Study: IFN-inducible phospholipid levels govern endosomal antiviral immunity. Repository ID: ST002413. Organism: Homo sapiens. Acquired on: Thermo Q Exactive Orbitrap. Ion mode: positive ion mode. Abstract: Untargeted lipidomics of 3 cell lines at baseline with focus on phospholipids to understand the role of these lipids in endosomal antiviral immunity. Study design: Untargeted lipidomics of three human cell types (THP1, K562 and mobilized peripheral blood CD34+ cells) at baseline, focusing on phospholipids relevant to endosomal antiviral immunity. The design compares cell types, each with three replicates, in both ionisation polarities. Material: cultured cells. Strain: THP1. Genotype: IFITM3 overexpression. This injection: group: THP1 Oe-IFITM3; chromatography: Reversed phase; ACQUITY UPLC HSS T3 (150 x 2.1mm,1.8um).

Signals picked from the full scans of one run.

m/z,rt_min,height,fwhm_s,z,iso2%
423.3231,8.27,4.5e4,5,-,-
788.5438,8.27,2.9e4,9,1,-
464.3500,8.27,2.7e4,4,-,-
793.4986,8.27,1.7e4,5,-,-
748.5487,8.30,4.1e4,5,1,-
367.3362,8.30,1.9e4,4,-,-
336.3262,8.32,1.5e5,5,1,-
399.3471,8.32,6.8e4,7,1,-
421.3284,8.32,5.4e4,7,1,-
409.3289,8.32,2.7e4,4,-,-
358.3080,8.32,2.7e4,4,-,-
319.2997,8.32,1.9e4,4,-,-
494.3609,8.33,1.0e5,7,1,-
640.5359,8.33,5.5e4,4,1,-
155.1596,8.33,3.3e4,7,-,-
441.3939,8.33,2.3e4,7,-,-
249.2643,8.33,1.9e4,3,-,-
132.1333,8.35,3.2e4,86,-,-
155.1480,8.36,3.2e4,23,-,-
449.3375,8.38,4.6e5,4,1,4
149.0234,8.38,3.4e5,5,1,-
413.2663,8.38,3.3e5,4,1,4
478.3894,8.38,2.4e5,4,1,-
209.0810,8.38,1.7e5,5,1,-
1153.7209,8.38,1.7e5,4,1,23
492.4050,8.38,1.6e5,4,1,-
279.1592,8.38,1.5e5,7,1,-
191.0704,8.38,1.0e5,5,-,-
167.0340,8.38,6.2e4,4,-,-
1175.7031,8.38,5.6e4,4,1,-
441.3553,8.38,5.1e4,4,-,-
429.2404,8.38,4.4e4,4,-,-
419.3732,8.38,3.3e4,4,-,-
464.3732,8.38,3.1e4,4,-,-
700.5727,8.38,2.3e4,4,-,-
436.3998,8.38,1.9e4,4,-,-
1197.6847,8.38,1.8e4,4,-,-
874.5440,8.39,3.0e5,4,1,-
597.4879,8.39,1.7e5,5,1,-
879.4993,8.39,1.2e5,5,1,-
857.5173,8.39,1.0e5,4,1,-
573.4877,8.39,4.8e4,9,1,-
901.4814,8.39,4.4e4,4,-,-
855.4991,8.39,2.8e4,5,-,-
833.5147,8.39,1.7e4,13,-,-
190.0500,8.39,1.6e4,4,-,-
774.5642,8.41,1.3e5,7,-,-
850.5455,8.41,3.7e4,5,1,-
796.5481,8.42,6.6e4,9,1,-
596.5099,8.42,6.2e4,4,-,-
814.5590,8.42,4.2e4,9,-,-
141.1329,8.42,2.5e4,50,-,-
704.5219,8.42,1.8e4,4,-,-
838.5596,8.44,8.5e4,7,1,-
843.5145,8.44,3.0e4,6,1,-
762.5640,8.44,2.7e4,5,-,-
385.2737,8.44,2.6e4,5,-,-
301.2375,8.44,1.6e4,4,-,-
900.5596,8.45,2.9e5,7,1,-
393.2979,8.45,1.4e5,5,1,-
623.5035,8.45,1.3e5,9,1,12
927.4972,8.45,5.1e4,7,1,-
429.3689,8.45,4.7e4,5,-,-
388.3422,8.45,4.0e4,5,-,-
259.1905,8.45,3.8e4,5,-,-
458.4205,8.45,2.9e4,5,-,-
472.4112,8.45,2.8e4,4,-,-
472.4360,8.45,2.0e4,5,-,-
905.5149,8.47,1.1e5,7,1,-
441.3341,8.47,5.2e4,6,-,-
884.5362,8.47,4.1e4,7,-,-
256.2271,8.47,1.8e4,4,-,-
815.5626,8.47,1.7e4,9,-,-
384.3344,8.48,1.7e4,24,-,-
141.1330,8.50,2.5e4,9,-,-
552.4835,8.51,5.4e4,5,-,-
744.5175,8.51,3.4e4,5,1,-
722.5331,8.51,1.6e4,4,-,-
337.2737,8.53,4.2e4,11,1,-
816.5747,8.53,3.5e4,17,1,-
788.5438,8.53,3.3e4,5,1,-
363.2894,8.53,2.7e4,16,-,-
795.5124,8.53,2.7e4,9,-,-
821.5286,8.53,1.9e4,9,-,-
817.4965,8.53,1.7e4,6,-,-
754.5010,8.53,1.6e4,8,-,-
793.4969,8.53,1.6e4,4,-,-
826.5433,8.54,8.3e4,5,1,15
790.5593,8.54,6.5e4,9,1,-
840.5747,8.54,6.5e4,5,1,-
809.5172,8.54,5.6e4,7,-,-
831.4991,8.54,5.5e4,7,1,-
728.5218,8.54,2.5e4,7,-,-
387.2894,8.54,2.0e4,5,-,-
845.5272,8.54,1.9e4,4,-,-
413.3627,8.54,1.8e4,16,-,-
241.0359,8.56,2.8e4,58,-,-
905.5723,8.56,2.7e4,4,-,-
853.4814,8.56,1.7e4,4,-,-
750.5635,8.57,3.0e4,6,-,-
